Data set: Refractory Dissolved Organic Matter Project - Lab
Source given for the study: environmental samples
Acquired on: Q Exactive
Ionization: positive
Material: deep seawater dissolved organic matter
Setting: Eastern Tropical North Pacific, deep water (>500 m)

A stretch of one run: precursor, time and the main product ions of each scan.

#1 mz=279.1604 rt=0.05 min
54.899 : 12; 67.001 : 12; 91.968 : 13; 91.973 : 13; 149.023 : 100; 154.848 : 15; 156.119 : 16; 167.034 : 38; 191.070 : 23; 191.106 : 16;
201.090 : 15; 211.232 : 15; 219.101 : 30; 236.902 : 15; 261.112 : 24; 279.161 : 22

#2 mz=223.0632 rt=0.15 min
76.006 : 7; 137.057 : 9; 163.038 : 12; 163.074 : 15; 177.090 : 10; 192.890 : 9; 195.078 : 13; 195.101 : 8; 196.883 : 9; 205.084 : 9;
206.890 : 8; 207.031 : 13; 223.062 : 100

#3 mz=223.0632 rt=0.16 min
58.951 : 6; 97.119 : 6; 149.095 : 9; 152.165 : 7; 163.074 : 12; 177.054 : 6; 177.089 : 10; 182.056 : 7; 205.047 : 10; 223.062 : 100

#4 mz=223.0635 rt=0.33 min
54.028 : 5; 56.948 : 5; 62.031 : 6; 78.974 : 5; 82.879 : 5; 93.888 : 5; 133.839 : 6; 163.038 : 6; 163.075 : 15; 163.111 : 7;
177.054 : 7; 177.090 : 11; 177.125 : 7; 181.049 : 10; 185.097 : 6; 188.785 : 7; 207.033 : 10; 223.062 : 100

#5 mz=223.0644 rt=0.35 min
98.925 : 6; 98.982 : 6; 110.132 : 6; 126.052 : 6; 163.075 : 10; 177.054 : 11; 191.033 : 7; 195.080 : 6; 195.116 : 11; 207.032 : 10;
209.008 : 6; 223.061 : 100

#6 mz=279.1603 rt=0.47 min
67.022 : 19; 76.003 : 18; 113.958 : 17; 119.156 : 17; 127.125 : 18; 130.886 : 19; 149.023 : 100; 155.944 : 21; 167.033 : 40; 172.917 : 19;
173.094 : 36; 174.080 : 19; 179.033 : 21; 205.119 : 19; 213.019 : 20; 219.100 : 34; 227.901 : 18; 233.114 : 20; 257.843 : 22; 261.110 : 35;
270.920 : 19; 279.161 : 24

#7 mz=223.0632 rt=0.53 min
63.040 : 6; 68.056 : 6; 90.072 : 7; 90.083 : 7; 103.908 : 7; 118.925 : 7; 129.044 : 8; 160.912 : 6; 160.925 : 6; 163.038 : 10;
163.074 : 6; 163.111 : 8; 173.022 : 6; 182.839 : 7; 205.085 : 8; 223.061 : 100

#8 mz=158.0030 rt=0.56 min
78.997 : 2; 97.007 : 20; 106.992 : 32; 125.002 : 100; 130.008 : 5; 148.018 : 4; 158.003 : 9

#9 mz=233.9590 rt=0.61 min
210.943 : 100; 228.953 : 74

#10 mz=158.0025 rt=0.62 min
97.007 : 19; 106.991 : 28; 125.002 : 100; 130.007 : 4; 148.018 : 5; 158.002 : 10

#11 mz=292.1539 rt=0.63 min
274.103 : 1; 274.145 : 1; 275.141 : 1; 292.155 : 100

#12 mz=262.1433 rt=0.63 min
244.134 : 1; 262.143 : 100
